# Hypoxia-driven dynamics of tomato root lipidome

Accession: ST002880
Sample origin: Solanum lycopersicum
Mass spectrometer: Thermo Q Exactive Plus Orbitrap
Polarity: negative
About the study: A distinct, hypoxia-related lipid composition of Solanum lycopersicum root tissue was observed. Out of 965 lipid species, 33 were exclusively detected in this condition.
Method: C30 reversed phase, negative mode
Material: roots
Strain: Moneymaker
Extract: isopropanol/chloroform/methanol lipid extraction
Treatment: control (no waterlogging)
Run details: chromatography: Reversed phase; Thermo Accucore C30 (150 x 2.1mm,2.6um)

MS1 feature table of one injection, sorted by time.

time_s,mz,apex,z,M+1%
382,399.2479,1.4e5,-,-
382,148.9380,1.1e5,-,-
385,600.3713,1.3e5,-,-
387,173.9254,2.7e5,-,-
390,299.2593,2.3e5,1,25
390,116.9680,9.2e4,-,-
390,565.3955,7.4e4,-,-
391,100.9245,5.7e5,-,-
393,211.0793,2.8e5,1,16
393,144.9167,1.1e5,-,-
395,372.3121,2.4e5,1,27
396,367.1916,7.5e5,1,31
396,599.3679,2.8e5,-,-
396,158.9674,2.4e5,-,-
396,115.9152,2.2e5,-,-
396,115.9598,1.9e5,-,-
396,607.3581,1.5e5,-,-
396,515.1347,1.1e5,-,-
396,486.2894,7.9e4,-,-
398,130.9278,4.8e5,-,-
398,401.2632,2.2e5,1,33
398,603.2361,2.2e5,1,44
398,657.1576,1.3e5,-,-
398,617.3789,7.4e4,-,-
400,561.3522,4.3e5,1,41
400,115.8784,1.9e5,-,-
400,162.0246,1.8e5,-,-
400,659.4260,1.2e5,1,46
400,489.2946,8.7e4,-,-
401,501.3142,7.6e5,1,36
403,144.9274,1.0e5,-,-
403,159.9817,8.5e4,-,-
403,368.3172,7.5e4,-,-
404,158.9807,1.6e5,-,-
404,158.9834,1.0e5,-,-
404,721.3352,9.4e4,1,52
406,575.3381,5.1e5,1,31
406,485.3486,2.5e5,1,30
406,159.0390,2.0e5,-,-
406,398.1615,1.7e5,-,-
406,689.3156,1.6e5,1,66
406,559.3364,1.5e5,-,-
406,116.9238,1.3e5,-,-
406,194.0351,1.3e5,-,-
406,655.3578,8.5e4,-,-
407,381.2802,5.3e5,1,31
407,514.1331,2.7e5,-,-
409,255.2329,4.4e5,1,22
409,301.2386,3.0e5,1,22
409,353.1639,2.1e5,-,-
409,610.3908,1.9e5,-,-
409,248.9604,1.3e5,-,-
409,371.1532,1.0e5,-,-
409,511.3004,9.1e4,-,-
411,433.2531,4.9e5,1,25
411,475.2790,1.5e5,1,34
412,114.9327,7.4e5,-,-
412,547.2307,4.2e5,1,46
412,501.2409,4.1e5,1,31
412,473.2844,8.9e4,-,-
415,115.9153,1.8e5,-,-
415,887.5891,7.8e4,1,73
422,500.3678,2.4e5,-,-
422,475.3278,7.4e4,-,-
423,100.9245,6.0e5,-,-
423,655.1597,4.8e5,1,60
423,313.0787,1.8e5,-,-
423,577.3538,9.3e4,-,-
425,281.2488,5.2e5,1,25
425,159.0400,1.6e5,-,-
425,540.1489,1.3e5,1,46
425,424.1774,1.2e5,-,-
425,379.1797,1.1e5,-,-
425,165.0399,9.0e4,-,-
427,327.2543,2.8e5,1,28
427,604.3846,1.1e5,-,-
427,144.9801,7.4e4,-,-
428,715.3760,4.9e5,1,43
430,413.2635,6.0e5,1,29
430,669.3945,1.2e5,-,-
430,483.2655,1.0e5,1,38
431,115.9591,1.8e5,-,-
433,130.9278,4.6e5,-,-
433,561.3104,3.7e5,1,40
433,459.2692,8.0e4,-,-
435,423.2480,3.2e5,1,34
435,112.9805,1.4e5,-,-
435,525.3798,8.5e4,-,-
436,499.3644,7.6e5,-,-
439,115.8791,1.8e5,-,-
441,100.9245,5.8e5,-,-
441,508.3410,2.4e5,1,28
444,571.3366,3.1e5,1,38
444,115.9150,2.3e5,-,-
444,115.9602,1.8e5,-,-
444,112.9460,1.0e5,-,-
444,115.9249,9.6e4,-,-
446,158.9808,1.7e5,-,-
446,116.9306,9.7e4,-,-
447,131.9144,3.8e5,-,-
447,115.8795,2.0e5,-,-
450,369.1740,2.1e5,1,21
450,115.9607,1.6e5,-,-
452,414.1718,1.7e5,-,-
452,377.2734,1.7e5,-,-
452,116.9219,1.1e5,-,-
452,473.2844,9.8e4,-,-
452,887.5881,8.5e4,-,-
452,888.5924,7.6e4,-,-
454,159.9817,7.6e4,-,-
455,465.3044,8.1e5,1,32
455,130.9277,5.0e5,-,-
455,134.9206,3.0e5,-,-
455,116.9237,1.5e5,-,-
455,525.2947,9.0e4,-,-
457,507.3116,4.6e5,1,32
457,115.9153,2.2e5,-,-
457,144.9792,1.0e5,-,-
460,115.8782,1.9e5,-,-
460,403.3066,1.9e5,-,-
460,644.3944,8.5e4,-,-
460,102.9364,8.3e4,-,-
462,163.0325,8.0e5,1,9
462,577.2199,1.8e5,1,45
462,163.0283,1.4e5,-,-
462,643.3912,1.2e5,-,-
463,144.9163,1.2e5,-,-
463,501.3377,8.1e4,-,-
466,649.3682,7.9e4,-,-
468,603.3629,3.4e5,1,35
468,513.3796,1.3e5,1,32
468,144.9166,1.1e5,-,-
468,655.3888,8.0e4,-,-
470,605.4061,2.4e5,-,-
470,112.9805,1.4e5,-,-
470,116.8866,9.6e4,-,-
470,144.8663,9.3e4,-,-
470,116.9691,7.7e4,-,-
471,533.3057,1.7e5,-,-
471,561.3798,1.3e5,1,55
471,601.2932,1.2e5,-,-
471,112.9460,1.1e5,-,-
471,440.0549,1.1e5,-,-
473,515.2559,2.5e5,1,41
473,115.9151,2.1e5,-,-
473,647.2829,1.4e5,1,51
473,642.3473,1.2e5,1,48
473,482.3640,1.0e5,-,-
473,641.4274,9.8e4,1,44
474,447.2687,3.6e5,1,30
474,561.2462,2.9e5,1,43
474,158.9688,1.6e5,-,-
474,116.9237,1.5e5,-,-
474,112.9809,1.3e5,-,-
474,655.3576,1.1e5,-,-
474,206.9721,1.1e5,-,-
474,377.1648,9.9e4,-,-
474,579.3480,8.8e4,-,-
474,505.3357,7.9e4,-,-
476,525.3159,4.7e5,1,36
476,601.3836,1.4e5,-,-
476,685.2981,8.2e4,-,-
479,193.0374,9.8e4,-,-
479,112.9978,7.5e4,-,-
481,147.9201,2.9e5,-,-
481,159.0410,1.3e5,-,-
481,113.0242,9.4e4,-,-
482,115.9154,2.0e5,-,-
482,515.3313,1.7e5,1,43
482,746.4980,8.7e4,-,-
484,363.2907,6.9e5,1,21
484,113.9876,6.0e5,-,-
484,317.2850,5.3e5,1,22
484,605.4060,3.1e5,-,-
484,158.9813,2.1e5,-,-
484,114.9886,1.4e5,-,-
485,100.9245,5.4e5,-,-
485,158.9100,1.8e5,-,-
485,158.9683,1.8e5,-,-
485,112.9448,1.3e5,-,-
487,427.2786,3.2e5,1,33
487,112.9805,1.6e5,-,-
487,158.9081,1.4e5,-,-
489,112.9801,1.5e5,-,-
492,691.4000,2.0e5,1,50
493,645.3945,3.9e5,1,37
493,173.9254,2.2e5,-,-
493,805.3778,1.4e5,1,63
493,606.4093,1.4e5,-,-
493,144.9282,1.3e5,-,-
493,753.5034,1.2e5,-,-
493,627.4479,1.1e5,-,-
495,100.9245,5.9e5,-,-
497,130.9277,4.7e5,-,-
497,655.4429,2.2e5,1,49
498,330.9500,1.1e5,-,-
498,732.2098,8.5e4,-,-
498,437.3426,7.7e4,-,-
500,547.3431,6.4e5,1,36
500,491.3207,5.2e5,1,33
500,643.4304,8.5e4,-,-
503,639.4633,1.7e5,1,39
505,671.4103,1.8e5,-,-
505,522.3566,1.5e5,1,30
505,842.5548,8.0e4,-,-
508,115.9153,1.9e5,-,-
508,711.4417,1.4e5,1,57
508,144.9164,1.2e5,-,-
508,734.4773,1.1e5,-,-
508,144.9783,9.5e4,-,-
509,112.9804,1.4e5,-,-
509,539.3315,8.8e4,-,-
511,541.3471,2.5e5,1,35
514,144.9802,8.4e4,-,-
514,771.5145,8.3e4,-,-
516,641.4636,1.7e5,1,33
516,655.3588,9.7e4,-,-
516,257.9083,9.4e4,-,-
517,729.1784,5.7e5,1,58
517,131.9144,3.2e5,-,-
517,115.9596,1.7e5,-,-
517,113.0231,1.7e5,-,-
517,165.0398,1.6e5,-,-
517,327.2907,1.3e5,-,-
519,513.3795,1.4e5,-,-
519,156.8939,8.7e4,-,-
519,287.9036,8.6e4,-,-
521,669.4593,5.4e5,1,42
521,130.9277,4.4e5,-,-
521,754.5055,1.1e5,1,37
522,115.9608,1.6e5,-,-
522,713.4355,8.4e4,1,48
524,660.4484,7.9e4,-,-
527,226.9781,2.0e5,-,-
527,112.9803,1.5e5,-,-
527,668.4339,1.3e5,-,-
528,130.9277,4.0e5,-,-
528,501.3161,2.9e5,1,34
528,115.8786,1.8e5,-,-
528,697.3897,7.5e4,-,-
530,115.9151,2.0e5,-,-
530,334.8550,1.4e5,-,-
532,667.4308,2.7e5,-,-
532,485.0416,2.6e5,1,45
532,485.3427,2.0e5,1,44
532,542.1650,1.8e5,1,45
532,328.0582,1.0e5,-,-
532,162.9302,9.0e4,-,-
533,461.2847,3.6e5,1,23
533,134.9206,3.5e5,-,-
533,160.9174,3.2e5,-,-
533,575.2617,2.6e5,1,60
533,115.9594,1.9e5,-,-
533,541.3473,1.9e5,-,-
533,529.2717,1.3e5,1,43
533,148.9380,1.1e5,-,-
533,116.9678,1.0e5,-,-
533,551.3415,9.6e4,-,-
533,335.8562,8.3e4,-,-
533,523.4156,7.8e4,-,-
533,656.2809,7.3e4,-,-
535,248.9604,1.3e5,-,-
535,144.9163,1.2e5,-,-
536,118.9351,2.6e5,-,-
536,159.0410,1.8e5,-,-
536,135.8937,1.7e5,-,-
536,158.9111,1.3e5,-,-
536,116.9237,1.3e5,-,-
536,115.8800,1.2e5,-,-
536,426.1930,1.2e5,-,-
538,329.2700,3.9e5,1,20
538,117.9238,2.8e5,-,-
538,593.4062,2.7e5,1,48
538,115.9156,2.2e5,-,-
538,221.8784,2.2e5,-,-
538,515.3313,2.0e5,1,25
538,218.8775,1.8e5,-,-
538,381.1955,1.6e5,-,-
538,184.8890,1.6e5,-,-
538,144.9586,1.5e5,-,-
538,188.8870,1.4e5,-,-
538,160.9901,1.3e5,-,-
538,399.1849,1.2e5,-,-
538,176.9124,1.1e5,-,-
538,186.8873,1.0e5,-,-
538,115.9405,9.5e4,-,-
538,728.4904,8.5e4,-,-
538,332.8554,8.0e4,-,-
538,189.8883,8.0e4,-,-
538,192.8897,8.0e4,-,-
540,283.2644,6.1e5,1,23
540,130.9278,5.3e5,-,-
540,222.8778,4.8e5,-,-
540,220.8771,3.7e5,-,-
540,216.8792,3.4e5,-,-
540,219.8782,3.4e5,-,-
540,224.8799,2.3e5,-,-
540,190.8876,2.3e5,-,-
540,158.9678,2.2e5,-,-
540,159.0387,2.0e5,-,-
540,158.9087,1.8e5,-,-
540,113.0231,1.8e5,-,-
540,336.8557,1.7e5,-,-
540,339.0381,1.4e5,-,-
540,187.8881,1.2e5,-,-
540,333.8561,1.1e5,-,-
540,330.8572,1.1e5,-,-
540,953.5481,9.2e4,-,-
540,643.1790,9.0e4,1,64
540,338.8577,8.1e4,-,-
540,196.8784,7.5e4,-,-
541,619.4219,5.8e5,-,-
541,441.2947,1.6e5,1,18
544,527.3955,4.2e5,1,46
546,529.3269,9.5e4,1,34
549,178.0437,2.1e5,-,-
549,683.4741,1.3e5,1,45
549,529.3471,8.1e4,-,-
551,100.9246,5.7e5,-,-
551,620.4253,2.4e5,-,-
551,624.4250,2.1e5,1,43
551,555.3627,1.6e5,1,34
551,389.3428,1.4e5,-,-
551,531.3484,9.1e4,-,-
551,685.4412,8.0e4,1,49
552,130.9277,4.7e5,-,-
554,128.9273,5.9e5,-,-
554,173.0810,5.1e5,-,-
554,131.0338,4.9e5,-,-
554,117.0180,4.4e5,-,-
554,159.0653,2.6e5,-,-
554,201.1126,2.5e5,-,-
554,146.9380,2.4e5,-,-
554,129.0181,1.7e5,-,-
554,170.8324,1.2e5,-,-
554,158.9897,1.1e5,-,-
554,132.8990,1.0e5,-,-
554,228.8535,9.2e4,-,-
554,139.0026,8.8e4,-,-
554,168.8353,8.2e4,-,-
554,111.0075,7.5e4,-,-
556,837.4832,2.8e5,1,64
556,475.3642,9.2e4,-,-
557,853.4878,5.2e5,1,52
557,130.9277,4.7e5,-,-
557,131.9144,3.3e5,-,-
557,643.4371,1.5e5,1,50
557,144.9166,1.2e5,-,-
559,144.9283,1.2e5,-,-
559,304.8987,1.2e5,-,-
559,144.8653,9.9e4,-,-
559,116.8859,9.3e4,-,-
560,829.4292,5.8e5,1,69
560,810.4237,2.3e5,1,71
562,783.4393,3.2e5,1,51
562,505.3327,1.3e5,-,-
562,527.3312,1.1e5,1,39
562,501.3155,9.2e4,-,-
562,113.0241,9.2e4,-,-
564,173.9254,1.9e5,-,-
564,633.4376,1.3e5,-,-
564,157.9000,1.2e5,-,-
564,160.9345,1.2e5,-,-
564,587.3678,9.3e4,-,-
564,818.5550,7.9e4,-,-
567,903.4570,1.2e5,1,62
567,857.4678,7.9e4,-,-
567,687.4415,7.8e4,-,-
568,825.4672,1.1e5,1,73
570,176.9124,1.2e5,-,-
570,588.4304,9.4e4,-,-
570,417.8760,8.5e4,-,-
572,553.3471,8.5e4,1,36
573,257.9082,8.2e4,-,-
575,697.4898,1.1e5,1,38
576,113.0230,1.7e5,-,-
580,607.4221,2.0e5,1,36
581,100.9246,5.6e5,-,-
581,561.3367,2.4e5,1,31
581,675.3147,2.3e5,1,43
581,629.3245,1.2e5,1,41
581,407.1688,8.0e4,-,-
583,765.4716,2.0e5,-,-
583,158.9813,1.4e5,-,-
583,713.4569,9.1e4,1,47
583,730.5035,8.4e4,1,49
584,673.3904,1.1e5,-,-
586,762.4721,2.4e5,1,35
586,115.9153,1.8e5,-,-
586,158.9679,1.4e5,-,-
586,541.3472,1.2e5,1,48
586,477.2945,8.8e4,-,-
586,613.3838,8.4e4,-,-
588,796.5138,1.7e5,1,55
589,437.3426,1.8e5,1,41
589,429.3247,7.6e4,-,-
591,117.9178,7.9e5,-,-
591,130.9278,4.6e5,-,-
591,673.4257,3.7e5,1,47
591,134.9206,3.1e5,-,-
